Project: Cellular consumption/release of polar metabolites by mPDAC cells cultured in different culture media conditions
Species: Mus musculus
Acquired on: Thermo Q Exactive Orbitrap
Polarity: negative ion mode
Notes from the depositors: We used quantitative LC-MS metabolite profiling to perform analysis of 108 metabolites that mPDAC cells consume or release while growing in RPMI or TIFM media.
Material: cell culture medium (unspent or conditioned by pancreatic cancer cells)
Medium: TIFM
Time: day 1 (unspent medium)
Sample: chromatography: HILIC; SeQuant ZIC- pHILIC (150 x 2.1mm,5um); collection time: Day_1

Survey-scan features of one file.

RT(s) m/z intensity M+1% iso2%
353 188.094 4.9e4 - -
353 109.059 3.3e4 - -
353 637.907 3.1e4 - -
353 275.937 2.5e4 - -
353 162.031 2.1e4 - -
353 451.076 2.0e4 - -
353 356.978 1.9e4 - -
355 293.054 2.3e5 12 -
355 315.036 9.7e4 - -
355 219.015 6.5e4 - -
355 207.006 3.4e4 - -
355 250.953 2.9e4 - -
356 234.958 5.7e4 - -
356 485.137 2.7e4 - -
356 416.945 2.4e4 - -
356 373.166 2.0e4 - -
357 184.063 3.9e4 - -
357 412.974 1.9e4 - -
358 173.959 1.0e5 - -
358 94.985 5.7e4 - -
358 298.071 3.0e4 - -
358 149.065 2.1e4 - -
359 232.927 1.3e5 - -
359 336.901 1.0e5 31 -
359 197.007 9.9e4 - -
359 137.037 2.9e4 - -
359 233.926 2.4e4 - -
362 423.958 4.1e4 - -
362 211.099 1.9e4 - -
363 366.967 1.5e5 22 -
363 369.977 1.1e5 - -
363 166.083 8.2e4 - -
363 414.879 3.5e4 - -
363 166.995 2.9e4 - -
363 290.896 2.3e4 - -
363 104.004 2.3e4 - -
364 304.055 2.5e5 - -
364 291.998 2.4e5 - -
364 76.971 1.8e5 - -
364 273.988 1.6e5 - -
364 444.944 7.4e4 - -
364 365.970 5.1e4 - -
364 266.128 4.7e4 - -
364 447.954 4.6e4 - -
364 262.992 4.4e4 - -
364 272.991 4.2e4 - -
364 288.110 4.1e4 - -
364 205.073 3.0e4 - -
364 358.883 2.1e4 - -
365 348.956 7.8e4 - -
365 269.981 6.5e4 - -
365 207.079 6.3e4 - -
365 156.965 5.4e4 - -
365 289.988 4.8e4 - -
365 271.977 4.0e4 - -
365 167.059 2.2e4 - -
367 224.024 2.4e5 - -
367 221.014 2.0e5 - -
367 189.050 1.2e5 - -
367 287.992 9.7e4 - -
367 92.031 9.3e4 - -
367 227.034 5.9e4 - -
367 217.113 3.7e4 - -
367 368.980 3.3e4 - -
367 382.033 3.0e4 - -
367 266.002 3.0e4 - -
367 370.976 2.5e4 - -
367 135.434 2.5e4 - -
367 119.313 2.3e4 - -
368 130.083 1.6e5 - -
368 214.021 7.6e4 - -
368 226.077 5.0e4 - -
368 291.002 4.7e4 - -
368 662.391 4.2e4 - -
368 211.733 2.4e4 - -
368 85.250 2.1e4 - -
369 131.085 5.7e4 - -
369 201.115 3.4e4 - -
369 463.980 2.9e4 - -
369 245.161 2.8e4 - -
369 71.014 2.7e4 - -
369 173.091 2.7e4 - -
369 232.613 2.6e4 - -
369 133.056 2.5e4 - -
370 89.034 2.1e5 - -
370 159.479 8.7e4 - -
370 117.035 6.5e4 - -
370 865.167 5.8e4 - -
370 196.010 5.4e4 - -
370 351.966 4.4e4 - -
370 204.069 4.0e4 - -
370 586.760 3.8e4 - -
370 86.022 3.0e4 - -
370 80.141 2.6e4 - -
370 436.953 2.4e4 - -
370 74.238 2.3e4 - -
370 176.458 2.3e4 - -
370 72.690 2.2e4 - -
371 133.032 2.1e5 - -
371 306.060 1.8e5 - -
